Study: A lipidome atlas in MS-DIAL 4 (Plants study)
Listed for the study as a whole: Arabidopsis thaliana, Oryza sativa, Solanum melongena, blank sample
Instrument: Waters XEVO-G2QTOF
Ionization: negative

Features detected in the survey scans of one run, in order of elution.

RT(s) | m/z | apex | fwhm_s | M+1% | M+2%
659 | 101.9331 | 3.7e2 | 3 | - | -
659 | 257.8230 | 2.6e2 | 3 | - | -
659 | 136.0515 | 3.4e2 | 4 | - | -
660 | 144.8808 | 5.7e2 | 5 | - | -
660 | 245.9532 | 3.3e2 | 3 | - | -
660 | 113.0020 | 2.8e2 | 2 | - | -
660 | 144.9250 | 2.7e2 | 3 | - | -
660 | 106.0403 | 5.1e2 | 3 | - | -
660 | 123.0562 | 4.4e2 | 4 | - | -
660 | 150.0686 | 3.7e2 | 4 | - | -
661 | 322.7184 | 3.0e2 | 3 | - | -
661 | 124.0504 | 5.0e2 | 3 | - | -
661 | 696.4730 | 3.3e2 | 2 | - | -
661 | 669.4528 | 3.9e2 | 4 | - | -
661 | 159.9793 | 3.0e2 | 3 | - | -
662 | 197.8075 | 4.0e2 | 2 | - | -
662 | 697.4903 | 2.7e2 | 4 | - | -
662 | 187.9424 | 7.1e2 | 2 | - | -
662 | 673.4756 | 3.0e2 | 1 | - | -
662 | 130.9914 | 2.8e2 | 2 | - | -
662 | 123.0541 | 2.9e2 | 2 | - | -
663 | 148.0510 | 2.9e2 | 6 | - | -
663 | 952.5268 | 2.5e2 | 2 | 53 | -
663 | 937.5342 | 5.6e2 | 2 | 58 | -
663 | 672.4781 | 3.8e2 | 2 | - | -
663 | 243.9563 | 3.2e2 | 3 | - | -
664 | 197.8105 | 3.3e2 | 2 | - | -
664 | 671.4619 | 6.2e2 | 1 | 51 | -
664 | 697.4784 | 3.8e2 | 4 | - | -
665 | 696.4755 | 3.3e2 | 2 | - | -
665 | 195.8092 | 3.2e2 | 5 | - | -
665 | 125.0386 | 2.6e2 | 2 | - | -
665 | 101.9343 | 3.1e2 | 6 | - | -
665 | 134.0326 | 3.6e2 | 2 | - | -
665 | 134.8972 | 2.4e2 | 2 | - | -
665 | 127.0510 | 2.8e2 | 2 | - | -
666 | 231.9298 | 5.3e2 | 2 | - | -
666 | 696.4659 | 2.9e2 | 2 | - | -
667 | 377.2794 | 3.0e2 | 2 | - | -
667 | 148.0536 | 3.0e2 | 2 | - | -
667 | 123.0566 | 4.1e2 | 3 | - | -
667 | 144.8819 | 5.4e2 | 12 | - | -
667 | 938.5467 | 3.4e2 | 4 | - | -
667 | 201.9582 | 2.7e2 | 2 | - | -
667 | 134.0360 | 2.7e2 | 5 | - | -
667 | 112.9986 | 2.6e2 | 3 | - | -
667 | 245.9472 | 4.6e2 | 2 | - | -
668 | 136.0512 | 4.2e2 | 7 | - | -
668 | 127.0485 | 2.8e2 | 2 | - | -
668 | 219.8460 | 2.9e2 | 3 | - | -
669 | 159.9741 | 6.4e2 | 2 | - | -
669 | 937.5474 | 5.9e2 | 3 | - | -
669 | 494.1101 | 2.4e2 | 1 | - | -
669 | 669.4537 | 6.2e2 | 5 | - | -
669 | 257.8209 | 3.4e2 | 4 | - | -
669 | 670.4476 | 3.6e2 | 1 | - | -
669 | 951.5124 | 3.3e2 | 3 | - | -
670 | 142.8832 | 4.9e2 | 1 | - | -
670 | 112.9923 | 3.5e2 | 4 | - | -
671 | 673.4913 | 2.6e2 | 4 | - | -
671 | 116.9292 | 2.5e2 | 1 | - | -
671 | 322.7188 | 4.0e2 | 1 | - | -
671 | 707.4499 | 2.8e2 | 3 | - | -
671 | 249.9838 | 2.8e2 | 1 | - | -
671 | 120.0570 | 2.6e2 | 6 | - | -
672 | 124.0505 | 6.5e2 | 1 | - | -
672 | 257.8207 | 3.0e2 | 2 | - | -
672 | 101.9312 | 3.8e2 | 2 | - | -
672 | 195.8128 | 3.6e2 | 3 | - | -
672 | 320.7208 | 3.0e2 | 6 | - | -
672 | 144.9226 | 2.9e2 | 4 | - | -
672 | 197.8114 | 3.2e2 | 4 | - | -
673 | 693.4522 | 5.1e2 | 2 | - | -
673 | 231.9337 | 4.7e2 | 7 | - | -
673 | 136.0497 | 3.4e2 | 2 | - | -
673 | 320.7163 | 2.7e2 | 7 | - | -
673 | 129.0275 | 2.7e2 | 2 | - | -
673 | 245.9485 | 4.0e2 | 2 | - | -
673 | 243.9518 | 2.9e2 | 3 | - | -
674 | 124.0531 | 3.4e2 | 2 | - | -
674 | 134.0380 | 3.2e2 | 4 | - | -
674 | 148.0505 | 2.6e2 | 2 | - | -
674 | 146.9657 | 5.3e2 | 4 | - | -
674 | 106.0421 | 4.2e2 | 6 | - | -
674 | 697.4856 | 3.4e2 | 3 | - | -
674 | 693.4640 | 3.1e2 | 2 | - | -
674 | 110.0364 | 2.9e2 | 2 | - | -
674 | 937.5228 | 2.7e2 | 1 | - | -
674 | 137.0345 | 2.5e2 | 1 | - | -
674 | 322.7192 | 3.2e2 | 8 | - | -
675 | 937.5333 | 4.9e2 | 3 | - | -
675 | 696.4710 | 3.6e2 | 1 | - | -
675 | 951.5047 | 3.6e2 | 1 | - | -
675 | 110.0395 | 3.2e2 | 4 | - | -
675 | 819.5194 | 2.9e2 | 4 | - | -
676 | 695.4603 | 6.2e2 | 2 | - | -
676 | 127.0524 | 5.1e2 | 1 | - | -
676 | 669.4608 | 4.5e2 | 2 | - | -
676 | 124.0498 | 4.5e2 | 3 | - | -
676 | 112.9861 | 3.4e2 | 2 | - | -
676 | 322.7146 | 2.9e2 | 4 | - | -
676 | 257.8209 | 3.0e2 | 3 | - | -
676 | 219.8467 | 2.6e2 | 3 | - | -
677 | 226.9036 | 2.5e2 | 3 | - | -
677 | 144.9237 | 2.4e2 | 3 | - | -
677 | 669.4488 | 4.4e2 | 4 | - | -
677 | 951.5204 | 3.2e2 | 1 | - | -
677 | 259.8220 | 2.5e2 | 2 | - | -
678 | 377.2731 | 2.6e2 | 3 | - | -
678 | 110.0362 | 4.1e2 | 2 | - | -
678 | 134.0369 | 3.1e2 | 3 | - | -
678 | 697.4751 | 2.8e2 | 3 | - | -
679 | 127.0479 | 3.2e2 | 6 | - | -
679 | 159.9782 | 5.6e2 | 4 | - | -
679 | 221.8471 | 2.7e2 | 4 | - | -
680 | 693.4561 | 4.8e2 | 2 | - | -
680 | 120.0560 | 3.4e2 | 2 | - | -
680 | 144.9261 | 3.0e2 | 2 | - | -
680 | 153.0674 | 2.6e2 | 2 | - | -
680 | 695.4660 | 6.4e2 | 6 | - | -
680 | 377.2763 | 2.6e2 | 2 | - | -
680 | 954.5245 | 3.1e2 | 2 | - | -
680 | 938.5566 | 2.9e2 | 2 | - | -
681 | 124.0527 | 5.4e2 | 7 | - | -
681 | 136.0536 | 4.1e2 | 4 | - | -
681 | 162.8941 | 3.8e2 | 2 | - | -
681 | 197.8083 | 3.2e2 | 5 | - | -
681 | 224.8969 | 2.5e2 | 3 | - | -
681 | 106.0453 | 3.7e2 | 2 | - | -
681 | 219.8505 | 3.3e2 | 3 | - | -
681 | 249.9788 | 2.4e2 | 2 | - | -
681 | 671.4679 | 7.8e2 | 8 | - | -
681 | 255.8219 | 2.4e2 | 2 | - | -
681 | 669.4562 | 6.0e2 | 2 | - | -
682 | 148.0513 | 4.4e2 | 3 | - | -
682 | 231.9340 | 5.5e2 | 6 | - | -
682 | 672.4664 | 4.7e2 | 2 | - | -
682 | 245.9448 | 3.0e2 | 2 | - | -
682 | 158.8947 | 2.9e2 | 2 | - | -
683 | 144.8816 | 6.4e2 | 1 | - | -
683 | 146.9686 | 3.2e2 | 2 | - | -
683 | 144.9232 | 3.1e2 | 3 | - | -
683 | 187.9429 | 3.8e2 | 10 | - | -
683 | 106.0410 | 6.1e2 | 2 | - | -
683 | 696.4811 | 5.2e2 | 2 | - | -
683 | 693.4616 | 4.3e2 | 2 | - | -
683 | 197.8082 | 3.3e2 | 5 | - | -
683 | 107.0243 | 2.8e2 | 2 | - | -
684 | 937.5350 | 4.3e2 | 2 | - | -
684 | 101.9341 | 6.1e2 | 1 | - | -
684 | 144.8847 | 5.2e2 | 1 | - | -
684 | 952.5175 | 2.5e2 | 2 | 60 | -
684 | 951.5199 | 2.5e2 | 3 | - | -
684 | 123.0574 | 3.8e2 | 4 | - | -
684 | 257.8221 | 3.7e2 | 4 | - | -
685 | 672.4673 | 4.5e2 | 3 | - | -
685 | 142.8838 | 2.9e2 | 2 | - | -
685 | 127.0517 | 3.1e2 | 5 | - | -
685 | 377.2733 | 3.3e2 | 3 | - | -
685 | 102.9319 | 2.5e2 | 3 | - | -
686 | 187.9471 | 2.7e2 | 3 | - | -
686 | 106.0384 | 4.2e2 | 2 | - | -
686 | 693.4555 | 3.1e2 | 3 | - | -
686 | 231.9319 | 4.6e2 | 2 | - | -
687 | 695.4664 | 6.4e2 | 3 | - | -
687 | 669.4513 | 4.2e2 | 10 | - | -
687 | 159.9784 | 4.9e2 | 4 | - | -
687 | 146.9660 | 4.3e2 | 5 | - | -
687 | 125.0347 | 3.5e2 | 4 | - | -
687 | 160.8895 | 2.8e2 | 3 | - | -
687 | 322.7127 | 2.7e2 | 5 | - | -
688 | 695.4690 | 8.2e2 | 19 | - | -
688 | 938.5383 | 2.7e2 | 1 | - | -
688 | 199.8063 | 2.4e2 | 3 | - | -
688 | 297.8737 | 2.5e2 | 3 | - | -
689 | 219.8497 | 2.6e2 | 5 | - | -
689 | 144.8795 | 4.2e2 | 3 | - | -
689 | 150.0679 | 3.1e2 | 3 | - | -
689 | 320.7224 | 3.0e2 | 3 | - | -
690 | 110.0380 | 3.6e2 | 3 | - | -
690 | 255.8205 | 2.7e2 | 6 | - | -
690 | 142.8840 | 4.0e2 | 3 | - | -
690 | 696.4661 | 2.8e2 | 6 | - | -
691 | 159.9746 | 3.6e2 | 3 | - | -
691 | 187.9433 | 4.0e2 | 2 | - | -
691 | 231.9369 | 5.4e2 | 4 | - | -
691 | 693.4482 | 4.4e2 | 4 | - | -
691 | 111.0172 | 2.8e2 | 3 | - | -
691 | 124.0518 | 4.2e2 | 5 | - | -
692 | 144.9265 | 2.6e2 | 1 | - | -
692 | 137.0081 | 2.8e2 | 2 | - | -
692 | 938.5504 | 4.1e2 | 3 | - | -
692 | 669.4619 | 3.5e2 | 1 | - | -
692 | 110.0349 | 2.7e2 | 1 | - | -
692 | 146.9669 | 3.9e2 | 7 | - | -
693 | 191.8569 | 3.5e2 | 2 | - | -
693 | 119.9457 | 3.0e2 | 2 | - | -
693 | 121.0444 | 3.2e2 | 2 | - | -
694 | 672.4727 | 3.9e2 | 3 | - | -
694 | 130.0382 | 2.4e2 | 3 | - | -
694 | 697.4839 | 4.7e2 | 4 | - | -
694 | 136.0519 | 3.3e2 | 4 | - | -
694 | 150.0674 | 4.0e2 | 2 | - | -
694 | 322.7184 | 3.5e2 | 3 | - | -
694 | 139.0085 | 3.0e2 | 2 | - | -
695 | 156.8944 | 3.5e2 | 2 | - | -
696 | 137.0318 | 4.0e2 | 2 | - | -
696 | 231.9302 | 4.8e2 | 2 | - | -
696 | 134.0367 | 3.6e2 | 5 | - | -
696 | 698.4806 | 3.1e2 | 2 | - | -
696 | 101.9350 | 3.1e2 | 7 | - | -
696 | 187.9434 | 3.6e2 | 10 | - | -
696 | 127.0531 | 3.5e2 | 6 | - | -
697 | 243.9516 | 2.5e2 | 2 | - | -
697 | 159.9758 | 4.7e2 | 1 | - | -
697 | 162.8924 | 4.1e2 | 3 | - | -
697 | 669.4558 | 3.1e2 | 5 | - | -
697 | 110.0251 | 2.6e2 | 3 | - | -
697 | 150.0684 | 2.6e2 | 2 | - | -
697 | 320.7184 | 3.0e2 | 3 | - | -
697 | 142.8816 | 2.8e2 | 2 | - | -
698 | 122.0369 | 2.9e2 | 4 | - | -
698 | 729.4341 | 2.6e2 | 2 | - | -
698 | 127.0492 | 2.9e2 | 3 | - | -
698 | 377.2731 | 3.5e2 | 2 | - | -
698 | 162.8960 | 2.4e2 | 2 | - | -
699 | 219.8476 | 4.3e2 | 7 | - | -
699 | 245.9480 | 3.4e2 | 4 | - | -
699 | 221.8412 | 3.0e2 | 2 | - | -
699 | 137.0318 | 2.6e2 | 1 | - | -
699 | 695.4644 | 6.9e2 | 2 | - | -
699 | 146.9662 | 3.6e2 | 6 | - | -
700 | 144.8823 | 5.4e2 | 11 | - | -
700 | 231.9298 | 2.9e2 | 3 | - | -
700 | 937.5505 | 2.5e2 | 3 | - | -
700 | 101.9323 | 2.9e2 | 2 | - | -
700 | 693.4583 | 3.7e2 | 4 | - | -
700 | 162.8410 | 2.5e2 | 2 | - | -
701 | 125.0336 | 2.8e2 | 2 | - | -
701 | 670.4521 | 2.5e2 | 3 | - | -
701 | 148.0509 | 2.5e2 | 2 | - | -
701 | 144.9202 | 4.4e2 | 2 | - | -
702 | 151.0577 | 2.6e2 | 2 | - | -
702 | 195.8128 | 2.4e2 | 4 | - | -
702 | 669.4514 | 4.4e2 | 4 | - | -
702 | 110.0367 | 3.9e2 | 5 | - | -
702 | 137.0093 | 3.9e2 | 2 | - | -
703 | 694.4510 | 3.0e2 | 3 | - | -
703 | 243.9525 | 2.7e2 | 2 | - | -
703 | 106.0410 | 5.7e2 | 3 | - | -
703 | 123.0566 | 4.6e2 | 13 | - | -
703 | 134.0349 | 3.0e2 | 3 | - | -
703 | 485.2848 | 2.5e2 | 1 | - | -
703 | 159.8934 | 3.8e2 | 1 | - | -
703 | 160.8942 | 2.8e2 | 3 | - | -
704 | 125.0372 | 2.5e2 | 1 | - | -
704 | 187.9390 | 4.3e2 | 4 | - | -
704 | 320.7188 | 3.5e2 | 1 | - | -
704 | 670.4563 | 2.8e2 | 3 | - | -
704 | 124.0514 | 5.2e2 | 9 | - | -
704 | 195.8104 | 2.7e2 | 3 | - | -
705 | 121.0408 | 3.0e2 | 1 | - | -
705 | 130.9937 | 2.8e2 | 3 | - | -
705 | 142.8824 | 3.9e2 | 6 | - | -
705 | 148.0482 | 3.1e2 | 2 | - | -
705 | 231.9352 | 3.0e2 | 2 | - | -
705 | 150.0688 | 2.9e2 | 6 | - | -
705 | 119.9471 | 2.8e2 | 2 | - | -
706 | 197.8121 | 3.2e2 | 3 | - | -
706 | 320.7135 | 2.7e2 | 2 | - | -
706 | 159.9752 | 5.1e2 | 5 | - | -
706 | 245.9437 | 5.7e2 | 2 | - | -
706 | 127.0532 | 3.0e2 | 2 | - | -
706 | 219.8464 | 3.0e2 | 7 | - | -
707 | 122.0370 | 3.0e2 | 1 | - | -
707 | 101.9378 | 2.7e2 | 4 | - | -
707 | 670.4594 | 4.8e2 | 2 | - | -
707 | 696.4736 | 4.3e2 | 4 | - | -
707 | 106.0409 | 3.7e2 | 4 | - | -
707 | 187.9442 | 3.9e2 | 2 | - | -
707 | 124.0538 | 5.0e2 | 3 | - | -
707 | 231.9339 | 3.9e2 | 2 | - | -
707 | 144.9236 | 2.9e2 | 2 | - | -
707 | 125.0372 | 2.5e2 | 2 | - | -
708 | 758.4568 | 2.7e2 | 1 | - | -
708 | 137.0333 | 3.8e2 | 2 | - | -
708 | 671.4696 | 8.0e2 | 9 | - | -
708 | 320.7243 | 2.6e2 | 4 | - | -
708 | 200.8595 | 2.6e2 | 4 | - | -
708 | 136.0536 | 3.4e2 | 6 | - | -
709 | 669.4560 | 4.6e2 | 10 | - | -
709 | 322.7165 | 2.7e2 | 4 | - | -
709 | 161.9152 | 2.5e2 | 2 | - | -
709 | 160.8918 | 2.8e2 | 5 | - | -
709 | 485.2849 | 2.8e2 | 1 | - | -
709 | 138.0672 | 2.4e2 | 1 | - | -
709 | 320.7182 | 3.3e2 | 4 | - | -
709 | 130.9940 | 2.9e2 | 3 | - | -
709 | 197.8114 | 2.7e2 | 2 | - | -
709 | 187.9422 | 3.6e2 | 12 | - | -
709 | 243.9005 | 2.6e2 | 3 | - | -
710 | 672.4698 | 5.3e2 | 3 | - | -
710 | 101.9339 | 2.6e2 | 2 | - | -
710 | 255.8237 | 2.7e2 | 3 | - | -
710 | 697.4800 | 5.0e2 | 3 | - | -
711 | 231.9333 | 5.4e2 | 3 | - | -
711 | 146.9632 | 2.9e2 | 3 | - | -
711 | 159.9812 | 4.6e2 | 2 | - | -
712 | 159.9777 | 4.2e2 | 9 | - | -
712 | 134.8959 | 2.4e2 | 3 | - | -
713 | 322.7161 | 3.1e2 | 3 | - | -
713 | 123.0589 | 3.0e2 | 3 | - | -
713 | 197.8079 | 2.9e2 | 2 | - | -
713 | 672.4746 | 3.9e2 | 4 | - | -
713 | 137.0090 | 3.3e2 | 1 | - | -
713 | 144.9254 | 2.8e2 | 3 | - | -
714 | 146.9640 | 4.2e2 | 2 | - | -
714 | 107.0247 | 2.7e2 | 3 | - | -
714 | 243.9569 | 2.6e2 | 1 | - | -
714 | 671.4719 | 6.8e2 | 3 | - | -
714 | 150.0665 | 3.2e2 | 4 | - | -
715 | 101.9369 | 3.7e2 | 3 | - | -
715 | 699.4941 | 2.8e2 | 1 | - | -
715 | 249.9774 | 2.7e2 | 1 | - | -
715 | 134.0351 | 4.1e2 | 1 | - | -
715 | 127.0521 | 3.0e2 | 3 | - | -
715 | 122.0389 | 3.3e2 | 1 | - | -
716 | 136.0532 | 3.5e2 | 5 | - | -
716 | 144.8820 | 4.8e2 | 6 | - | -
716 | 160.8938 | 2.7e2 | 4 | - | -
717 | 322.7179 | 2.8e2 | 6 | - | -
717 | 148.0521 | 2.9e2 | 4 | - | -
718 | 106.0447 | 3.9e2 | 2 | - | -
718 | 123.0589 | 3.6e2 | 2 | - | -
718 | 112.9988 | 2.4e2 | 6 | - | -
718 | 159.9793 | 5.4e2 | 2 | - | -
718 | 137.0338 | 4.4e2 | 3 | - | -
718 | 195.8126 | 3.8e2 | 3 | - | -
718 | 697.4874 | 3.5e2 | 2 | - | -
719 | 110.0363 | 5.9e2 | 2 | - | -
719 | 146.9646 | 4.3e2 | 5 | - | -
719 | 136.0528 | 3.0e2 | 2 | - | -
719 | 160.8914 | 2.5e2 | 2 | - | -
719 | 231.9379 | 4.0e2 | 3 | - | -
719 | 123.0590 | 2.9e2 | 2 | - | -
719 | 146.9696 | 2.9e2 | 3 | - | -
720 | 106.0415 | 4.0e2 | 9 | - | -
720 | 159.9728 | 3.8e2 | 3 | - | -
720 | 120.0559 | 2.9e2 | 5 | - | -
720 | 221.8453 | 2.9e2 | 3 | - | -
720 | 245.9489 | 2.9e2 | 2 | - | -
720 | 197.8089 | 2.7e2 | 7 | - | -
720 | 320.7129 | 2.6e2 | 2 | - | -
721 | 671.4640 | 7.7e2 | 2 | - | -
721 | 693.4464 | 3.5e2 | 3 | - | -
721 | 112.9857 | 2.6e2 | 6 | - | -
721 | 320.7189 | 3.8e2 | 3 | - | -
722 | 669.4521 | 4.5e2 | 8 | - | -
722 | 195.8161 | 4.1e2 | 3 | - | -
722 | 101.9341 | 3.6e2 | 2 | - | -
722 | 138.0276 | 2.7e2 | 2 | - | -
722 | 219.8447 | 3.2e2 | 6 | - | -
722 | 130.9945 | 4.5e2 | 2 | - | -
722 | 257.8182 | 2.9e2 | 4 | - | -
722 | 112.9990 | 2.8e2 | 2 | - | -
723 | 159.9780 | 4.9e2 | 4 | - | -
723 | 669.4619 | 4.4e2 | 3 | - | -
723 | 201.9588 | 3.4e2 | 3 | - | -
723 | 160.8935 | 3.5e2 | 2 | - | -
723 | 139.0521 | 2.7e2 | 2 | - | -
723 | 102.9344 | 2.6e2 | 1 | - | -
724 | 123.0557 | 4.1e2 | 2 | - | -
724 | 219.8475 | 3.4e2 | 3 | - | -
724 | 101.9357 | 3.1e2 | 2 | - | -
724 | 243.8995 | 3.0e2 | 2 | - | -
724 | 107.0242 | 2.5e2 | 2 | - | -
724 | 190.8856 | 3.0e2 | 3 | - | -
725 | 127.0511 | 3.6e2 | 10 | - | -
725 | 377.2816 | 2.6e2 | 3 | - | -
725 | 322.7190 | 2.7e2 | 2 | - | -
725 | 197.8130 | 2.6e2 | 7 | - | -
725 | 148.0504 | 2.6e2 | 3 | - | -
725 | 159.9776 | 4.9e2 | 2 | - | -
725 | 112.9855 | 2.5e2 | 2 | - | -
726 | 246.9446 | 2.6e2 | 2 | - | -
726 | 160.8906 | 2.5e2 | 2 | - | -
726 | 245.9503 | 4.7e2 | 1 | - | -
726 | 142.8851 | 3.3e2 | 2 | - | -
726 | 150.0673 | 3.6e2 | 4 | - | -
726 | 113.0356 | 2.5e2 | 2 | - | -
726 | 187.9434 | 3.9e2 | 2 | - | -
726 | 106.0437 | 3.3e2 | 3 | - | -
727 | 693.4524 | 4.2e2 | 4 | - | -
727 | 937.5458 | 4.0e2 | 2 | - | -
727 | 197.8082 | 2.6e2 | 4 | - | -
727 | 231.9313 | 5.3e2 | 5 | - | -
727 | 112.9971 | 3.4e2 | 2 | - | -
727 | 121.0412 | 2.7e2 | 2 | - | -
727 | 120.0546 | 2.5e2 | 2 | - | -
727 | 146.9656 | 5.3e2 | 2 | - | -
